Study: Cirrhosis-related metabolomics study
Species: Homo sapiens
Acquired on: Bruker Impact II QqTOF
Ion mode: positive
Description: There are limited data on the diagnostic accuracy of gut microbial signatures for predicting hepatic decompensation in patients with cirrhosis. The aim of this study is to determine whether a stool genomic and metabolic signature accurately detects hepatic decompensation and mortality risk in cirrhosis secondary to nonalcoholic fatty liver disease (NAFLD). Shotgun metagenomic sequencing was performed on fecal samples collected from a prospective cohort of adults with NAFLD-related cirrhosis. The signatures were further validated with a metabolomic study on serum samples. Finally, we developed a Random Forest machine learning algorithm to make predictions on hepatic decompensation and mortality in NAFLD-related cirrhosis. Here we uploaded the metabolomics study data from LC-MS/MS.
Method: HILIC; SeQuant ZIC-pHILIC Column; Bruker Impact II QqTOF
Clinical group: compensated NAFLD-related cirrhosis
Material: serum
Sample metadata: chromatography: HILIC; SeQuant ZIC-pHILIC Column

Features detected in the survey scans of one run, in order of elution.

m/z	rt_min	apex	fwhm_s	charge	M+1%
768.350	4.04	1.5e3	89	-	-
779.957	4.04	1.4e3	104	-	-
883.378	4.04	1.2e3	92	-	-
908.891	4.04	1.2e3	21	-	-
728.688	4.04	1.2e3	50	-	-
582.255	4.04	1.1e3	50	-	-
728.319	4.04	1.1e3	57	-	-
804.369	4.04	1.1e3	47	-	-
714.013	4.04	9.3e2	24	3	157
767.876	4.04	9.3e2	42	-	-
847.598	4.09	2.1e3	50	-	-
803.772	4.09	2.0e3	53	-	-
829.990	4.09	2.0e3	68	-	-
217.114	4.09	2.0e3	39	-	-
765.945	4.09	2.0e3	89	-	-
809.376	4.09	1.9e3	59	-	-
437.273	4.09	1.9e3	60	-	-
709.172	4.09	1.8e3	36	-	-
832.996	4.09	1.8e3	27	-	-
774.948	4.09	1.8e3	45	-	-
766.344	4.09	1.7e3	30	-	-
615.325	4.09	1.7e3	18	-	-
838.595	4.09	1.7e3	56	-	-
739.329	4.09	1.7e3	113	-	-
783.754	4.09	1.7e3	59	-	-
230.091	4.09	1.7e3	12	-	-
833.195	4.09	1.7e3	36	-	-
798.368	4.09	1.6e3	36	-	-
827.185	4.09	1.6e3	65	-	-
804.170	4.09	1.6e3	71	-	-
719.112	4.09	1.5e3	24	-	-
847.798	4.09	1.5e3	48	-	-
841.996	4.09	1.5e3	59	-	-
736.023	4.09	1.5e3	45	-	-
844.796	4.09	1.4e3	47	-	-
859.408	4.09	1.4e3	56	-	-
711.674	4.09	1.3e3	48	-	-
737.123	4.09	1.3e3	77	-	-
713.305	4.09	1.3e3	45	-	-
868.210	4.09	1.3e3	47	-	-
783.952	4.09	1.3e3	45	-	-
759.344	4.09	1.3e3	68	-	-
723.515	4.09	1.2e3	80	2	112
820.783	4.09	1.2e3	30	-	-
724.180	4.09	1.1e3	62	-	-
885.626	4.09	1.1e3	33	-	-
699.667	4.09	1.0e3	50	-	-
876.122	4.09	9.6e2	74	-	-
716.508	4.14	2.2e3	118	3	69
789.360	4.14	2.1e3	62	-	-
853.602	4.14	2.0e3	59	-	-
281.167	4.14	1.9e3	33	-	-
815.778	4.14	1.9e3	53	-	-
739.528	4.14	1.9e3	80	1	73
809.773	4.14	1.9e3	68	-	-
766.144	4.14	1.8e3	62	-	-
751.135	4.14	1.8e3	50	-	-
728.516	4.14	1.8e3	77	-	-
760.339	4.14	1.7e3	59	-	-
757.338	4.14	1.7e3	77	-	-
785.568	4.14	1.6e3	21	-	-
824.384	4.14	1.6e3	62	-	-
833.389	4.14	1.6e3	62	-	-
815.975	4.14	1.6e3	45	-	-
838.996	4.14	1.4e3	56	-	-
814.977	4.14	1.4e3	36	-	-
788.564	4.14	1.4e3	27	-	-
838.402	4.14	1.4e3	56	-	-
842.195	4.14	1.4e3	42	-	-
699.499	4.14	1.3e3	92	-	-
859.206	4.14	1.2e3	53	-	-
719.180	4.14	1.2e3	39	-	-
769.339	4.14	1.2e3	50	-	-
856.007	4.14	1.2e3	27	-	-
862.209	4.14	1.2e3	36	-	-
872.615	4.14	1.2e3	39	-	-
725.316	4.14	1.1e3	77	-	-
874.218	4.14	1.1e3	30	-	-
702.170	4.14	1.1e3	48	3	108
830.781	4.14	1.0e3	39	-	-
704.169	4.14	9.0e2	30	-	-
783.159	4.19	2.4e3	65	-	-
774.352	4.19	2.2e3	59	-	-
844.597	4.19	2.1e3	39	-	-
788.962	4.19	2.1e3	77	-	-
757.538	4.19	1.9e3	89	-	-
821.184	4.19	1.9e3	59	-	-
818.381	4.19	1.9e3	53	-	-
762.745	4.19	1.9e3	121	-	-
754.139	4.19	1.8e3	110	-	-
836.394	4.19	1.7e3	39	-	-
876.618	4.19	1.7e3	62	-	-
810.172	4.19	1.7e3	68	-	-
832.790	4.19	1.7e3	27	-	-
769.148	4.19	1.7e3	71	-	-
815.180	4.19	1.7e3	71	-	-
870.612	4.19	1.6e3	33	-	-
853.404	4.19	1.6e3	53	-	-
897.635	4.19	1.6e3	44	2	62
753.735	4.19	1.5e3	62	-	-
748.733	4.19	1.5e3	89	-	-
772.144	4.19	1.5e3	51	-	-
733.923	4.19	1.5e3	110	-	-
850.802	4.19	1.4e3	45	-	-
780.952	4.19	1.4e3	59	-	-
856.206	4.19	1.4e3	42	-	-
765.348	4.19	1.4e3	39	-	-
813.178	4.19	1.3e3	21	-	-
786.752	4.19	1.3e3	39	-	-
809.176	4.19	1.3e3	56	-	-
771.151	4.19	1.3e3	83	-	-
870.814	4.19	1.3e3	18	-	-
806.173	4.19	1.3e3	30	-	-
824.782	4.19	1.3e3	45	-	-
826.792	4.19	1.3e3	59	-	-
711.841	4.19	1.3e3	39	-	-
850.201	4.19	1.2e3	24	-	-
908.644	4.19	1.2e3	38	-	-
847.399	4.19	1.2e3	53	-	-
856.809	4.19	1.2e3	42	-	-
716.114	4.19	1.2e3	21	-	-
923.639	4.19	1.2e3	33	-	-
800.374	4.19	1.2e3	71	-	-
926.654	4.19	1.2e3	27	-	-
883.619	4.19	1.2e3	62	-	-
707.003	4.19	1.2e3	50	-	-
721.682	4.19	1.2e3	33	-	-
912.641	4.19	1.1e3	24	-	-
827.783	4.19	1.1e3	18	-	-
853.207	4.19	1.1e3	45	-	-
885.425	4.19	1.1e3	21	-	-
853.006	4.19	1.1e3	24	-	-
905.383	4.19	1.1e3	21	-	-
909.634	4.19	1.1e3	30	-	-
811.978	4.19	1.0e3	24	-	-
880.118	4.19	9.9e2	30	-	-
812.775	4.24	2.5e3	42	-	-
780.358	4.24	2.5e3	74	-	-
745.526	4.24	2.4e3	33	-	-
818.576	4.24	2.4e3	24	-	-
786.556	4.24	2.4e3	53	-	-
789.162	4.24	2.3e3	68	-	-
800.770	4.24	2.2e3	56	-	-
791.963	4.24	2.2e3	77	-	-
794.767	4.24	2.0e3	71	-	-
794.567	4.24	2.0e3	59	-	-
792.162	4.24	2.0e3	65	-	-
827.585	4.24	2.0e3	30	-	-
830.188	4.24	2.0e3	33	-	-
806.972	4.24	1.9e3	59	-	-
818.183	4.24	1.9e3	56	-	-
835.995	4.24	1.9e3	45	-	-
841.797	4.24	1.9e3	45	-	-
821.380	4.24	1.9e3	42	-	-
824.185	4.24	1.9e3	45	-	-
742.524	4.24	1.8e3	45	-	-
701.999	4.24	1.8e3	50	2	65
806.769	4.24	1.8e3	45	-	-
841.597	4.24	1.7e3	77	-	-
835.796	4.24	1.7e3	56	-	-
780.754	4.24	1.7e3	83	-	-
801.368	4.24	1.7e3	27	-	-
791.763	4.24	1.7e3	65	-	-
745.132	4.24	1.6e3	107	-	-
905.636	4.24	1.6e3	42	-	-
850.405	4.24	1.6e3	39	-	-
820.984	4.24	1.6e3	36	1	78
862.607	4.24	1.5e3	27	-	-
742.925	4.24	1.5e3	42	-	-
733.692	4.24	1.5e3	24	-	-
865.410	4.24	1.5e3	59	-	-
856.407	4.24	1.4e3	65	-	-
751.732	4.24	1.4e3	77	-	-
821.776	4.24	1.4e3	41	-	-
744.935	4.24	1.4e3	101	-	-
694.827	4.24	1.4e3	86	-	-
862.010	4.24	1.4e3	33	-	-
859.606	4.24	1.3e3	54	-	-
826.780	4.24	1.3e3	47	-	-
934.656	4.24	1.3e3	54	-	-
864.816	4.24	1.3e3	24	-	-
873.618	4.24	1.2e3	39	-	-
859.009	4.24	1.2e3	41	-	-
782.756	4.24	1.2e3	33	-	-
743.363	4.24	1.2e3	53	-	-
871.213	4.24	1.2e3	36	-	-
853.197	4.24	1.2e3	18	-	-
867.812	4.24	1.2e3	39	-	-
696.999	4.24	1.2e3	53	2	105
823.585	4.24	1.1e3	44	-	-
858.810	4.24	1.1e3	44	-	-
871.411	4.24	1.1e3	33	-	-
753.205	4.24	1.1e3	21	-	-
867.616	4.24	1.1e3	47	-	-
880.023	4.24	1.1e3	18	-	-
868.414	4.24	1.1e3	24	-	-
877.018	4.24	1.0e3	27	-	-
721.844	4.24	8.8e2	44	-	-
803.970	4.28	2.5e3	53	-	-
768.746	4.28	2.4e3	41	-	-
786.160	4.28	2.3e3	62	-	-
815.379	4.28	2.2e3	48	-	-
777.751	4.28	2.1e3	71	-	-
826.986	4.28	2.0e3	56	-	-
777.355	4.28	2.0e3	112	-	-
797.767	4.28	2.0e3	86	-	-
838.795	4.28	2.0e3	62	-	-
792.362	4.28	2.0e3	59	-	-
832.988	4.28	2.0e3	12	-	-
836.589	4.28	2.0e3	62	-	-
762.944	4.28	1.9e3	107	-	-
833.587	4.28	1.9e3	53	-	-
812.377	4.28	1.9e3	77	-	-
798.166	4.28	1.9e3	56	-	-
745.331	4.28	1.9e3	115	-	-
797.968	4.28	1.9e3	80	-	-
757.139	4.28	1.9e3	118	-	-
923.655	4.28	1.9e3	48	-	-
798.566	4.28	1.8e3	45	-	-
756.741	4.28	1.8e3	121	-	-
830.386	4.28	1.8e3	39	-	-
823.984	4.28	1.8e3	50	-	-
835.788	4.28	1.8e3	30	-	-
801.167	4.28	1.8e3	59	-	-
763.142	4.28	1.8e3	98	-	-
736.924	4.28	1.8e3	89	-	-
806.368	4.28	1.7e3	53	1	60
809.973	4.28	1.7e3	56	-	-
807.172	4.28	1.7e3	50	-	-
868.015	4.28	1.7e3	27	-	-
771.948	4.28	1.7e3	95	-	-
844.400	4.28	1.6e3	53	-	-
827.386	4.28	1.6e3	74	-	-
736.725	4.28	1.6e3	109	-	-
818.974	4.28	1.6e3	24	-	-
812.977	4.28	1.6e3	65	-	-
772.548	4.28	1.6e3	30	-	-
841.400	4.28	1.6e3	62	-	-
829.789	4.28	1.5e3	62	-	-
812.178	4.28	1.5e3	83	-	-
826.586	4.28	1.5e3	86	-	-
795.364	4.28	1.5e3	86	-	-
830.583	4.28	1.5e3	89	-	-
750.531	4.28	1.5e3	39	-	-
714.507	4.28	1.4e3	77	-	-
865.209	4.28	1.4e3	33	-	-
833.188	4.28	1.4e3	62	-	-
775.049	4.28	1.4e3	53	-	-
801.563	4.28	1.3e3	62	-	-
952.671	4.28	1.3e3	33	-	-
789.757	4.28	1.2e3	56	-	-
722.314	4.28	1.2e3	86	-	-
731.352	4.28	1.2e3	47	-	-
876.820	4.28	1.1e3	24	-	-
728.851	4.28	1.1e3	62	-	-
792.061	4.28	1.1e3	15	-	-
781.546	4.28	1.1e3	21	-	-
865.011	4.28	1.1e3	51	-	-
835.390	4.28	1.0e3	21	-	-
854.005	4.28	9.9e2	24	-	-
739.923	4.28	9.6e2	29	-	-
740.859	4.28	9.6e2	12	-	-
706.837	4.28	9.5e2	48	-	-
795.166	4.33	2.5e3	48	-	-
800.969	4.33	2.4e3	65	-	-
777.156	4.33	2.1e3	65	-	-
777.950	4.33	1.9e3	59	-	-
879.614	4.33	1.9e3	12	-	-
780.157	4.33	1.8e3	98	-	-
836.193	4.33	1.8e3	39	-	-
817.980	4.33	1.6e3	56	-	-
891.627	4.33	1.5e3	21	-	-
844.998	4.33	1.5e3	54	-	-
694.995	4.33	1.3e3	35	-	-
763.348	4.33	1.3e3	18	-	-
736.697	4.33	1.3e3	18	-	-
945.666	4.33	1.3e3	15	-	-
861.814	4.33	1.3e3	18	-	-
550.393	4.38	2.3e3	12	-	-
506.370	4.38	2.2e3	15	-	-
554.401	4.48	1.7e3	47	-	-
991.912	4.48	1.1e3	18	-	-
518.332	4.53	1.9e3	26	-	-
496.513	4.53	1.6e3	23	-	-
496.247	4.53	1.5e3	29	-	-
104.112	4.53	7.3e2	21	-	-
267.150	4.58	1.6e3	21	-	-
358.214	4.58	9.5e2	21	-	-
284.177	4.63	1.1e3	12	-	-
496.181	4.63	8.8e2	21	-	-
769.544	4.63	6.6e2	15	-	-
750.937	4.63	5.4e2	26	-	-
123.060	4.68	2.4e3	20	-	-
130.070	4.68	1.2e3	20	-	-
716.675	4.68	8.3e2	18	-	-
766.529	4.68	8.1e2	23	-	-
692.161	4.68	7.3e2	26	-	-
709.170	4.68	7.1e2	17	-	-
314.187	4.73	1.0e3	15	-	-
795.157	4.73	7.9e2	20	-	-
728.686	4.73	7.6e2	12	-	-
908.617	4.73	6.9e2	23	-	-
555.401	4.73	6.6e2	23	-	-
470.324	4.73	6.5e2	26	-	-
483.371	4.77	1.8e3	44	-	-
118.091	4.77	1.2e3	50	-	-
739.721	4.77	7.9e2	26	-	-
769.146	4.77	6.1e2	23	-	-
601.343	4.82	2.1e3	44	-	-
125.101	4.82	1.5e3	26	-	-
131.123	4.82	1.4e3	56	-	-
220.124	4.82	1.2e3	17	-	-
584.341	4.82	1.1e3	35	-	-
508.347	4.82	9.4e2	17	-	-
193.113	4.87	1.4e3	26	-	-
437.273	4.87	1.2e3	44	-	-
459.258	4.87	1.1e3	41	-	-
943.646	4.87	9.9e2	26	-	-
436.259	4.87	9.0e2	26	-	-
609.403	4.87	7.9e2	23	-	-
419.264	4.87	7.1e2	17	-	-
704.339	4.87	5.9e2	26	-	-
642.163	4.92	1.9e3	38	1	51
907.597	4.92	1.9e3	53	1	46
934.625	4.92	1.6e3	50	1	56
476.285	4.92	1.4e3	47	-	-
956.608	4.92	1.1e3	44	-	-
712.504	4.92	1.0e3	20	-	-
699.828	4.92	9.9e2	26	-	-
738.519	4.92	7.8e2	20	-	-
562.356	4.92	7.1e2	20	-	-
817.982	4.92	6.6e2	26	-	-
692.324	4.92	6.5e2	20	-	-
746.361	4.92	6.1e2	20	-	-
583.264	4.97	2.0e3	44	-	-
954.591	4.97	1.6e3	56	1	59
933.617	4.97	1.1e3	61	-	-
743.699	4.97	8.1e2	26	-	-
696.993	4.97	6.7e2	29	-	-
100.080	5.02	2.4e3	17	-	-
160.102	5.02	2.1e3	23	-	-
190.121	5.02	1.1e3	32	-	-
904.583	5.02	8.3e2	12	-	-
741.189	5.02	8.2e2	15	-	-
824.190	5.02	8.1e2	20	-	-
663.469	5.02	6.5e2	15	-	-
583.332	5.06	1.2e3	32	-	-
116.075	5.06	9.6e2	47	-	-
573.312	5.06	9.6e2	17	-	-
731.020	5.06	7.4e2	35	-	-
694.662	5.06	7.2e2	20	-	-
253.135	5.11	2.3e3	15	-	-
931.595	5.11	1.9e3	53	-	-
137.101	5.11	1.7e3	23	-	-
417.247	5.11	1.6e3	47	-	-
762.875	5.11	1.4e3	47	-	-
743.361	5.11	1.2e3	23	-	-
958.622	5.11	9.7e2	41	-	-
394.249	5.11	8.3e2	32	-	-
859.406	5.11	8.2e2	29	-	-
709.007	5.11	7.1e2	32	-	-
539.120	5.16	1.9e3	32	-	-
809.767	5.16	1.3e3	32	-	-
218.145	5.16	1.3e3	12	-	-
757.724	5.16	1.0e3	26	-	-
824.384	5.16	8.9e2	18	-	-
687.487	5.16	8.3e2	41	-	-
526.272	5.21	1.8e3	29	-	-
707.002	5.21	1.3e3	38	-	-
731.355	5.21	1.2e3	47	-	-
784.723	5.21	1.2e3	38	-	-
760.369	5.21	1.1e3	38	-	-
125.075	5.21	1.0e3	53	-	-
702.163	5.21	9.3e2	41	-	-
690.158	5.21	8.3e2	53	-	-
190.056	5.26	2.3e3	21	-	-
733.687	5.26	1.6e3	53	-	-
228.202	5.26	1.6e3	41	-	-
835.989	5.26	1.5e3	50	-	-
833.389	5.26	1.3e3	29	-	-
844.997	5.26	1.2e3	26	-	-
871.218	5.26	1.1e3	38	-	-
818.385	5.26	1.1e3	21	-	-
728.517	5.26	1.0e3	35	2	107
745.708	5.26	9.7e2	29	-	-
114.071	5.31	2.3e3	61	-	-
731.518	5.31	2.2e3	41	-	-
758.204	5.31	1.8e3	35	-	-
432.317	5.31	1.7e3	12	-	-
734.515	5.31	1.4e3	32	-	-
829.988	5.31	1.3e3	15	-	-
765.873	5.31	1.2e3	23	-	-
745.528	5.31	1.1e3	58	3	136
829.583	5.31	1.1e3	32	-	-
853.997	5.31	1.1e3	41	-	-
746.028	5.36	1.8e3	44	2	87
777.720	5.36	1.6e3	41	-	-
750.865	5.36	1.6e3	32	-	-
765.713	5.36	1.6e3	26	-	-
850.797	5.36	1.5e3	32	-	-
